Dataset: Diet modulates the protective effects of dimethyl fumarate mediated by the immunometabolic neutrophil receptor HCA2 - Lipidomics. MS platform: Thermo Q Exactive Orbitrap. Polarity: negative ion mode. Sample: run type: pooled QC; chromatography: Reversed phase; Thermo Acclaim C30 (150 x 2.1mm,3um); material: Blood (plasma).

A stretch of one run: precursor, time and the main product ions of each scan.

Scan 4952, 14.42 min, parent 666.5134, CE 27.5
m/z,abundance
241.218,100
152.997,40
288.293,30
91.973,28
622.379,15
620.361,15
78.960,14
377.210,14
584.293,9
108.942,8
129.856,7

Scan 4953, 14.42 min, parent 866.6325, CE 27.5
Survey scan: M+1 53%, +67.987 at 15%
m/z,abundance
303.233,100
91.978,32
520.374,14
565.164,12
806.605,10
541.036,9
262.750,9
355.236,9
345.283,9
105.885,9

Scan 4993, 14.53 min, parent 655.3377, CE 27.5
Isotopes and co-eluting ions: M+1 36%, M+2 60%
m/z,abundance
655.335,100
91.975,36
395.159,19
378.151,12
623.403,11
412.484,10
461.806,9
174.163,9
57.994,8

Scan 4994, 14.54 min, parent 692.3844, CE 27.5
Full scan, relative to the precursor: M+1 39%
m/z,abundance
91.973,100
91.978,93
262.108,70
236.743,53
72.031,45
118.108,42

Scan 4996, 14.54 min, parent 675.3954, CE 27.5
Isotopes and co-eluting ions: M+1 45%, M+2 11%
m/z,abundance
91.976,100
529.463,96
585.399,67
587.418,43
261.186,36
631.398,34
374.127,31
206.961,28
374.924,27
385.060,26
57.021,21

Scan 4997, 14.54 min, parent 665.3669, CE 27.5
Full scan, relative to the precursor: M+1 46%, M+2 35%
m/z,abundance
91.975,100
619.357,59
621.376,52
646.330,15
180.898,11
64.992,10

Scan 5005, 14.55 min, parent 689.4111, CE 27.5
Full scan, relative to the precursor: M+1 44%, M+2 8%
m/z,abundance
91.976,100
359.026,28
234.297,27
353.244,25
77.974,22
58.917,20
65.977,20

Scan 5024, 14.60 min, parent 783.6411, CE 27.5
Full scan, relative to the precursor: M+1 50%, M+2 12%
m/z,abundance
783.637,100
168.044,90
91.975,56
78.960,43
346.779,17
461.171,17
241.769,15
245.083,15
133.857,15
75.984,12

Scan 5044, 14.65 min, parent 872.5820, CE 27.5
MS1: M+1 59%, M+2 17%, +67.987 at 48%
m/z,abundance
327.233,100
303.233,85
283.244,58
91.974,49
804.588,28
494.359,20
307.263,19
174.174,15
84.031,11
71.972,11

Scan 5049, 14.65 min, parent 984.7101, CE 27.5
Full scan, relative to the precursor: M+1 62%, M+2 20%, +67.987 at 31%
m/z,abundance
303.233,100
91.974,55
283.264,38
937.388,13
257.065,13
516.512,13
96.918,11
270.748,11
169.870,11
288.330,11

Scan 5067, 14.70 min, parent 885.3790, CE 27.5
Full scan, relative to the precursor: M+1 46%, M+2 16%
m/z,abundance
91.973,100
91.980,50
140.129,32
146.941,29

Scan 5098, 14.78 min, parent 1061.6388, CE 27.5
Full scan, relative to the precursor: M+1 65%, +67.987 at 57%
m/z,abundance
112.987,100
180.975,6
91.973,6
797.658,5

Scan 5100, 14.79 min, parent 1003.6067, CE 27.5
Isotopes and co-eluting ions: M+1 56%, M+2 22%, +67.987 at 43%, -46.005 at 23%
m/z,abundance
91.975,100
146.940,48
307.143,18
102.950,18
70.053,17
97.900,15

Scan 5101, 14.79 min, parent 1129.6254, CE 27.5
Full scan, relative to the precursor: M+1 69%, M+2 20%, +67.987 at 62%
m/z,abundance
112.987,100
180.974,19
91.977,15
248.961,13

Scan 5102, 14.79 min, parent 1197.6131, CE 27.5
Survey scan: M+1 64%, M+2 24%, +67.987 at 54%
m/z,abundance
112.987,100
248.961,24
91.978,19
180.974,12
105.851,8
773.402,8
410.212,7
705.588,7
197.249,7
969.006,7

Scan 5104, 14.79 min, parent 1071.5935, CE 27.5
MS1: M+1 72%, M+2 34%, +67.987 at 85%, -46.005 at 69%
m/z,abundance
91.978,100
91.972,81
969.369,47
215.992,43
218.861,38
302.240,37

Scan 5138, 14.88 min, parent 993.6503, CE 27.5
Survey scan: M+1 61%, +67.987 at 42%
m/z,abundance
112.987,100
797.655,21
180.975,4
91.973,4

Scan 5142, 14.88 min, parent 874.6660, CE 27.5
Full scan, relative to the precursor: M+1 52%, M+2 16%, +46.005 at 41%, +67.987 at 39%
m/z,abundance
61.988,100
91.974,18
797.650,13
168.045,9
595.014,6
739.878,5
713.024,5
263.177,4
78.959,4

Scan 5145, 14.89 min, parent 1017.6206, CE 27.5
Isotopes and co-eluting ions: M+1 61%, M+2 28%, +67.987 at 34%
m/z,abundance
91.975,100
160.956,83
489.703,67
73.469,63
76.488,61
70.511,55

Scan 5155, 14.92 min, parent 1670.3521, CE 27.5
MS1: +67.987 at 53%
m/z,abundance
797.655,100
798.659,76
168.044,13

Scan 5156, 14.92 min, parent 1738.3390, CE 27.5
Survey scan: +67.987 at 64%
m/z,abundance
797.656,100
798.659,47
168.044,9
1732.019,6
759.241,6
365.697,5
287.853,4

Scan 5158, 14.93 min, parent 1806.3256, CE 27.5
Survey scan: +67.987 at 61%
m/z,abundance
797.656,100
798.663,50
580.328,12
1672.406,12
475.851,10
248.045,10
180.974,10
389.878,10
318.911,8
318.442,8
126.824,7
193.787,6

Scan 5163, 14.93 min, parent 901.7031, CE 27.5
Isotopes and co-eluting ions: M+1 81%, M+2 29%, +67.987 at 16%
m/z,abundance
89.025,100
797.653,81
91.973,43
91.979,28
168.044,20
447.460,14
293.823,13

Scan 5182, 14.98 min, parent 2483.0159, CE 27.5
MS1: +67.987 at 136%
m/z,abundance
797.656,100
2124.469,33
518.517,26
506.265,23
348.204,21
249.329,20
208.011,18
205.197,18
182.368,18
257.863,17
224.803,17

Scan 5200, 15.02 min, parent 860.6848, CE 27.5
m/z,abundance
309.280,100
283.265,35
800.663,28
168.044,12
78.959,4
508.342,4
91.974,4
799.663,4

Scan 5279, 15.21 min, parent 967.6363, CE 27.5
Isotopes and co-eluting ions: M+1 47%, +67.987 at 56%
m/z,abundance
112.987,100
771.641,17
91.974,13

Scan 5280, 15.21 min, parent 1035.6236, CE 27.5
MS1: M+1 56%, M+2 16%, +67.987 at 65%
m/z,abundance
112.987,100
91.973,12
180.974,7
771.647,5
756.503,4

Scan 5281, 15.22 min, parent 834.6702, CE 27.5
m/z,abundance
283.264,100
774.647,20
168.044,9
91.973,5
255.234,5

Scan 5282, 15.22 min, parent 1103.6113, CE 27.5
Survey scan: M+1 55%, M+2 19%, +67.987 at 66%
m/z,abundance
112.987,100
236.106,48
221.156,31
91.974,24
293.176,12
180.974,10
248.961,7
237.109,7
472.124,5
310.036,5

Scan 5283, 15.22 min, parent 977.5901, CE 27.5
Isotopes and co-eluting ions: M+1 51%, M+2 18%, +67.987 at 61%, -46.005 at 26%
m/z,abundance
91.974,100
570.961,24
611.036,22
602.786,20
177.042,20
123.151,19
146.940,19
165.954,17
199.091,17
